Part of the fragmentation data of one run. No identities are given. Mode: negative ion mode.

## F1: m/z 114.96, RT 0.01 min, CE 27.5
70.97 2
96.83 2
114.96 100

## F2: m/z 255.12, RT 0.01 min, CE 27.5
88.76 4
129.11 2
137.07 5
165.58 2
166.99 4
192.20 2
193.13 10
198.95 7
210.88 17
222.89 2
224.96 7
232.35 10
236.24 34
236.95 100
237.96 15
242.53 5
246.03 23
255.25 29

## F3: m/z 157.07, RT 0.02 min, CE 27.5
85.04 1
86.81 1
97.01 1
113.05 6
113.87 1
126.85 1
129.02 1
138.19 1
139.13 5
157.01 100

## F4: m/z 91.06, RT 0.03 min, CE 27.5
59.02 5
71.01 4
89.10 3
90.93 100

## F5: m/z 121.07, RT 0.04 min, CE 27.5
76.94 5
120.95 100

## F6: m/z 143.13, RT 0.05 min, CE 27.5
70.92 1
96.93 1
97.94 1
98.93 3
124.90 2
142.95 100

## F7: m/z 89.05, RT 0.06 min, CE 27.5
88.94 100

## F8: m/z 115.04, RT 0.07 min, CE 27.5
70.93 3
96.95 1
114.96 100

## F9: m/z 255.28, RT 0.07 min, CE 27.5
186.05 4
192.07 2
209.94 7
211.05 3
213.40 6
235.89 19
236.95 100
238.04 6
239.12 3
247.17 5
255.21 31

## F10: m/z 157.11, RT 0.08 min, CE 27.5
70.98 1
75.00 1
83.01 1
84.97 1
96.85 1
100.92 1
111.85 1
112.99 3
114.02 1
138.29 2
139.16 3
157.04 100

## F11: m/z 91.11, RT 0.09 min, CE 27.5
59.02 2
61.02 1
71.05 5
88.99 3
90.93 100

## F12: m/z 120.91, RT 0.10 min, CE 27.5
76.90 4
92.88 2
120.96 100

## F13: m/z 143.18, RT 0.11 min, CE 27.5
98.91 6
123.12 1
125.07 7
143.04 100

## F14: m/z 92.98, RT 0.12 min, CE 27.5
91.93 1
93.00 100

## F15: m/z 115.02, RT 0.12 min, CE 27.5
70.88 1
96.96 2
115.01 100

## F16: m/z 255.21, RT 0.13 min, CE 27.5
191.19 9
193.09 3
196.92 2
211.06 19
223.08 3
235.99 15
236.88 100
237.95 27
245.84 11
247.42 3
255.05 43

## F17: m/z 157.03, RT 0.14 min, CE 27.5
110.96 1
112.10 1
112.95 7
125.03 1
139.01 3
157.07 100

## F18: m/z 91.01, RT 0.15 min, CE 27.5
58.99 2
71.04 5
88.97 2
90.95 100

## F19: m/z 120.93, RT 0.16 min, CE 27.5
76.92 4
120.92 100

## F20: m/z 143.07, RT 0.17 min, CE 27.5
83.03 1
84.83 2
86.95 1
95.93 1
97.08 1
98.00 1
98.95 2
115.00 2
142.99 100

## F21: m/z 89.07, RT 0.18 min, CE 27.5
87.93 4
88.91 100

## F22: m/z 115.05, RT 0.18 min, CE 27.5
70.96 2
97.10 2
114.92 100

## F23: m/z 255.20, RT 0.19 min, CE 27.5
211.14 2
212.23 2
227.24 4
235.93 16
236.91 100
237.75 11
244.95 5
255.25 13

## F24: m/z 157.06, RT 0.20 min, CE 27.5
70.97 1
84.94 1
98.92 1
112.00 1
113.02 9
126.03 1
126.97 2
129.11 1
139.12 9
156.99 100

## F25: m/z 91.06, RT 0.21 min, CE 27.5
58.87 4
70.90 8
72.10 1
88.95 3
90.90 100

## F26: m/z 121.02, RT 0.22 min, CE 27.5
60.93 1
76.98 2
100.99 1
121.03 100

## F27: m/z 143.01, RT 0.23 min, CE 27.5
81.03 1
97.00 2
98.94 8
99.97 1
113.00 1
123.92 1
125.06 4
143.09 100

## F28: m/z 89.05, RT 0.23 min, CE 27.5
88.90 100

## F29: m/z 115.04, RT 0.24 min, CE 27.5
70.93 2
96.99 1
114.94 100

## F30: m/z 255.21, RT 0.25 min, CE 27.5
95.03 9
178.95 2
181.12 4
190.93 8
211.10 6
235.95 15
236.90 100
238.08 13
245.21 17
246.64 25
255.27 46

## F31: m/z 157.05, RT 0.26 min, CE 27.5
98.90 1
112.34 1
113.10 7
113.88 1
138.15 1
139.08 4
157.09 100

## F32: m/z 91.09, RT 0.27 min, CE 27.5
58.86 3
70.92 3
88.85 2
90.94 100

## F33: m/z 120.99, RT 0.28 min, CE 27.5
77.05 2
120.93 100

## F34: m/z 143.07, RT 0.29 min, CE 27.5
72.97 1
98.89 3
124.99 3
143.05 100

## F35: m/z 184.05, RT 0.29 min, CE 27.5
57.02 3
69.02 8
88.88 21
93.07 2
95.01 4
96.88 5
101.08 6
108.94 21
124.07 4
124.99 22
136.99 4
139.11 100
140.14 6
141.12 23
153.17 4
154.20 3
156.97 3
165.07 31
166.13 8
166.97 5
167.79 4
170.86 10

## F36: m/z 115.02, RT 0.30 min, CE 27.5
70.91 2
97.00 1
115.01 100

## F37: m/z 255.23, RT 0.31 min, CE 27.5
112.79 5
125.14 3
134.16 7
138.12 5
199.09 7
209.34 6
209.97 3
211.00 31
212.14 4
215.03 5
219.12 2
230.43 4
234.39 4
236.15 17
237.01 100
237.88 28
244.74 31
245.63 12
246.48 12
255.14 54

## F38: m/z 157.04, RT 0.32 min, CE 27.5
87.01 1
100.97 1
111.11 1
111.86 1
113.05 5
114.04 1
139.03 4
157.05 100

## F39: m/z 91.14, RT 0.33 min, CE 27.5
58.96 5
70.91 3
89.03 2
90.96 100

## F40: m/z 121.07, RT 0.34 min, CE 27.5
76.86 3
78.01 1
120.88 100

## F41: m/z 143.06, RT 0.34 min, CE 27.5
97.10 1
98.02 1
99.01 7
114.06 1
125.11 2
126.99 1
143.04 100

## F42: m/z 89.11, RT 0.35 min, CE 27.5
87.94 8
88.93 100

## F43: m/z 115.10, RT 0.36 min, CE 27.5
71.12 1
97.02 1
114.96 100

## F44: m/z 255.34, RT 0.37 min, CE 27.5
193.47 6
210.97 13
226.87 16
235.93 6
236.89 100
238.01 44
245.21 3
246.58 12
255.25 32

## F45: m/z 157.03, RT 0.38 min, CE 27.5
58.99 1
86.88 1
100.97 1
113.01 4
128.03 1
129.29 1
139.03 3
157.05 100

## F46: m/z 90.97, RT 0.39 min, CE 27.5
58.94 3
70.90 6
89.05 2
90.94 100

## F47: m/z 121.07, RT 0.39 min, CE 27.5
76.95 4
120.91 100

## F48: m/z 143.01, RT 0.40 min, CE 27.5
73.06 1
96.93 1
98.94 4
115.18 2
124.99 7
142.99 100

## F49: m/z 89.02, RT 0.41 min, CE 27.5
88.99 100

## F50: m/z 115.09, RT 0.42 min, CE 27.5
71.08 1
96.98 2
114.90 100

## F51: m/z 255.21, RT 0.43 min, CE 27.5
128.82 3
193.23 3
209.97 5
210.96 21
211.75 2
225.27 3
233.01 10
235.91 3
236.94 100
237.96 9
245.63 13
246.81 6
255.20 15

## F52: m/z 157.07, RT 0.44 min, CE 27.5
70.91 1
97.05 1
99.05 1
111.11 2
113.11 9
113.91 1
129.09 1
137.99 1
139.06 5
141.93 1
157.09 100

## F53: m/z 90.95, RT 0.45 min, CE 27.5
59.00 3
70.95 5
89.02 2
90.92 100

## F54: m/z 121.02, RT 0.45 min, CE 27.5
76.91 4
92.66 1
120.93 100

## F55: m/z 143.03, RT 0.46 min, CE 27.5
99.09 4
112.88 1
114.01 1
125.02 4
143.08 100

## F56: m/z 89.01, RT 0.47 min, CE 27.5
88.95 100

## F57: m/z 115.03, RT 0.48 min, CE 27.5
59.00 1
70.94 2
86.95 1
96.96 1
114.96 100

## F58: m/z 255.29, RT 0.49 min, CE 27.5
114.05 7
155.99 4
193.24 11
210.16 3
211.00 8
212.29 3
236.00 3
236.87 100
237.85 17
245.13 4
245.90 3
246.92 2
255.17 36

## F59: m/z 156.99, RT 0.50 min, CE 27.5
97.18 1
98.79 1
111.03 1
113.07 5
137.95 1
139.13 6
157.05 100

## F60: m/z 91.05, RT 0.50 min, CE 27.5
58.93 5
71.01 4
88.92 1
90.97 100

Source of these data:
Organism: Rattus norvegicus
Mass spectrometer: Thermo Q Exactive Orbitrap
Sample: material: brain tissue; method: negative mode, reversed phase C18-PFP; chromatography: Reversed phase; ACE Excel 2 C18-PFP (100 x 2.1mm, 2um)
Title: Cocaine administration and withdrawal
